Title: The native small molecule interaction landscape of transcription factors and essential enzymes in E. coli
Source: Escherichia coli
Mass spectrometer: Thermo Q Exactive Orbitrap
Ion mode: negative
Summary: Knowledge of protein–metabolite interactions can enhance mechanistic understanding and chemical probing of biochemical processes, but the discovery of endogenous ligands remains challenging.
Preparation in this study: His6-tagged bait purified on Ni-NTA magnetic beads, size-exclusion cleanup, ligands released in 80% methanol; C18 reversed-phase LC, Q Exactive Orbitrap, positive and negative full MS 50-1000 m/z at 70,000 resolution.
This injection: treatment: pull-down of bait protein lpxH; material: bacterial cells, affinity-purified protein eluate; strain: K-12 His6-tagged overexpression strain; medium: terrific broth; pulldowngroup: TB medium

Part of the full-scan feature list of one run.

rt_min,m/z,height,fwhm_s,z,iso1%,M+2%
8.34,165.040,2.3e6,6,-,-,-
8.34,251.059,8.9e5,6,-,-,-
8.34,268.090,4.1e5,5,-,-,-
8.34,194.071,3.3e5,5,-,-,-
8.34,269.087,3.3e5,5,-,-,-
8.34,557.369,2.4e5,5,-,-,-
8.34,177.040,2.3e5,5,-,-,-
8.34,166.039,2.3e5,6,-,-,-
8.34,513.343,1.9e5,5,-,-,-
8.34,385.259,1.8e5,35,-,-,-
8.38,1117.680,7.9e5,6,1,66,-
8.38,1161.706,6.0e5,6,1,57,-
8.38,169.031,3.7e5,57,-,-,-
8.38,1205.732,3.3e5,5,1,78,-
8.38,1249.758,2.5e5,5,1,61,-
8.40,329.288,1.5e7,41,1,20,4
8.40,327.309,1.3e7,25,1,20,3
8.40,205.159,5.5e6,5,1,15,-
8.40,897.549,2.0e6,5,1,57,19
8.40,941.575,2.0e6,5,1,66,18
8.40,853.523,1.9e6,5,1,49,15
8.40,985.602,1.8e6,5,1,61,21
8.40,1029.627,1.5e6,5,1,57,20
8.40,809.497,1.3e6,5,1,50,-
8.40,1073.654,1.1e6,6,1,65,23
8.40,765.471,7.7e5,5,1,44,-
8.40,297.047,6.2e5,5,-,-,-
8.40,357.283,3.1e5,26,-,-,-
8.40,721.444,3.0e5,5,-,-,-
8.40,345.283,2.9e5,35,-,-,-
8.40,401.327,1.7e5,20,-,-,-
8.40,343.303,1.4e5,41,-,-,-
8.42,301.165,1.6e5,16,-,-,-
8.46,336.327,3.0e5,11,-,-,-
8.46,911.565,2.5e5,6,-,-,-
8.46,867.538,2.5e5,6,-,-,-
8.46,955.590,2.3e5,6,1,71,-
8.46,999.617,2.0e5,6,-,-,-
8.46,1043.643,1.4e5,5,1,71,-
8.46,823.513,1.3e5,5,-,-,-
8.52,387.275,1.9e6,34,1,26,-
8.52,391.234,4.4e5,45,-,-,-
8.54,615.374,1.6e5,5,-,-,-
8.56,219.175,1.2e6,8,1,15,-
8.56,329.251,5.9e5,46,1,21,-
8.56,226.986,3.0e5,74,-,-,-
8.56,343.267,2.5e5,34,-,-,-
8.56,333.264,1.5e5,48,-,-,-
8.58,167.019,8.2e5,65,-,-,-
8.58,419.265,2.6e5,39,-,-,-
8.58,449.221,2.2e5,45,-,-,-
8.58,525.218,1.5e5,22,-,-,-
8.60,168.998,1.2e6,63,-,-,-
8.64,150.988,7.9e5,68,-,-,-
8.64,467.231,2.1e5,53,-,-,-
8.64,175.060,2.0e5,74,-,-,-
8.65,406.288,8.9e6,41,-,-,-
8.65,331.267,4.5e6,48,-,-,-
8.65,407.283,1.8e6,46,-,-,-
8.65,407.265,1.5e6,51,1,24,-
8.65,403.270,7.8e5,43,1,25,-
8.65,717.471,4.8e5,3,-,-,-
8.65,449.294,3.5e5,78,-,-,-
8.65,339.326,3.0e5,5,-,-,-
8.65,389.272,2.3e5,51,-,-,-
8.65,447.242,2.0e5,39,-,-,-
8.67,437.240,2.0e5,26,-,-,-
8.67,203.092,1.4e5,103,-,-,-
8.69,387.239,1.4e5,49,-,-,-
8.71,507.478,2.9e5,9,1,33,-
8.71,152.967,2.5e5,61,-,-,-
8.71,108.995,1.7e5,35,-,-,-
8.71,169.998,1.5e5,45,-,-,-
8.73,155.001,1.4e5,55,-,-,-
8.75,367.197,3.1e5,9,-,-,-
8.75,321.192,3.0e5,10,-,-,-
8.75,465.270,2.8e5,48,-,-,-
8.75,385.295,2.2e5,52,-,-,-
8.75,295.122,2.0e5,8,-,-,-
8.75,193.071,2.0e5,6,-,-,-
8.75,409.244,1.6e5,42,-,-,-
8.77,465.252,9.9e5,46,1,31,13
8.77,483.263,6.4e5,56,1,33,-
8.77,357.319,1.3e5,38,-,-,-
8.77,385.186,1.3e5,76,-,-,-
8.79,405.286,3.3e7,50,-,-,-
8.79,479.304,2.7e6,57,1,32,-
8.79,403.306,1.8e6,55,1,26,-
8.79,332.271,8.5e5,49,-,-,-
8.79,407.293,6.4e5,34,-,-,-
8.79,408.285,4.8e5,43,-,-,-
8.79,419.301,3.2e5,43,-,-,-
8.79,432.296,3.0e5,39,-,-,-
8.79,467.285,1.7e5,51,-,-,-
8.79,523.239,1.6e5,57,-,-,-
8.79,715.591,1.6e5,34,-,-,-
8.79,641.572,1.3e5,46,-,-,-
8.79,463.237,1.3e5,37,-,-,-
8.79,525.328,1.3e5,7,-,-,-
8.81,231.087,3.5e5,119,-,-,-
8.81,481.283,2.6e5,56,-,-,-
8.81,718.572,1.4e5,16,-,-,-
8.81,401.291,1.2e5,45,-,-,-
8.83,719.486,3.0e6,5,1,43,-
8.83,745.501,7.2e5,5,-,-,-
8.87,697.291,2.1e6,5,1,40,-
8.87,681.295,1.6e6,5,1,35,-
8.87,447.133,6.9e5,5,-,-,-
8.89,140.985,9.9e5,72,-,-,-
8.89,529.268,1.4e5,35,-,-,-
8.91,376.260,1.7e5,38,-,-,-
8.91,425.231,1.4e5,16,-,-,-
8.96,433.245,2.1e5,41,-,-,-
8.96,795.569,1.4e5,32,-,-,-
8.98,733.502,2.2e6,5,1,45,-
8.98,477.325,7.8e5,56,1,30,-
8.98,375.257,6.4e5,43,-,-,-
8.98,461.294,6.3e5,50,1,29,-
8.98,443.242,3.5e5,63,-,-,-
8.98,433.316,2.9e5,48,-,-,-
8.98,245.066,1.9e5,73,-,-,-
8.98,445.241,1.5e5,49,-,-,-
8.98,470.260,1.4e5,45,-,-,-
8.98,718.573,1.3e5,16,-,-,-
8.98,185.100,1.3e5,34,-,-,-
8.98,283.191,1.3e5,63,-,-,-
8.98,611.309,1.2e5,50,-,-,-
8.98,439.246,1.2e5,12,-,-,-
8.98,135.893,1.2e5,12,-,-,-
9.00,454.272,2.6e5,61,-,-,-
9.02,228.087,1.4e5,52,-,-,-
9.06,747.518,2.6e6,5,1,47,-
9.06,721.502,7.9e5,5,1,47,-
9.06,773.533,5.9e5,5,-,-,-
9.06,265.260,1.9e5,38,-,-,-
9.06,451.549,1.3e5,14,-,-,-
9.08,391.288,4.5e5,65,1,23,-
9.12,793.568,4.5e5,54,-,-,-
9.12,250.144,3.3e5,5,-,-,-
9.12,287.150,1.4e5,89,-,-,-
9.12,183.102,1.3e5,56,-,-,-
9.12,339.290,1.3e5,25,-,-,-
9.12,528.248,1.3e5,52,-,-,-
9.16,717.569,2.2e5,42,-,-,-
9.16,265.032,1.9e5,61,-,-,-
9.18,453.270,8.7e5,54,-,-,-
9.18,511.257,8.2e5,50,1,38,-
9.18,435.260,7.4e5,42,1,23,-
9.18,501.229,3.1e5,50,-,-,-
9.18,794.571,2.7e5,32,-,-,-
9.18,379.279,1.9e5,49,-,-,-
9.18,265.035,1.5e5,14,-,-,-
9.20,311.114,1.4e5,89,-,-,-
9.29,327.108,1.4e5,13,-,-,-
9.29,369.241,1.3e5,12,-,-,-
9.29,227.165,1.3e5,22,-,-,-
9.29,283.137,1.2e5,7,-,-,-
9.33,314.077,1.7e5,21,-,-,-
9.35,953.232,2.5e5,19,1,64,-
9.35,166.039,1.5e5,20,-,-,-
9.39,465.270,1.6e5,20,-,-,-
9.47,165.040,1.4e6,21,-,-,-
9.47,313.078,9.2e5,21,-,-,-
9.47,239.059,9.1e5,29,-,-,-
9.47,223.028,7.4e5,29,-,-,-
9.47,825.107,5.1e5,6,-,-,-
9.47,315.075,1.5e5,16,-,-,-
9.48,951.233,3.6e5,16,1,89,-
9.81,140.985,5.6e5,6,-,-,-
9.87,587.254,1.3e5,17,-,-,-
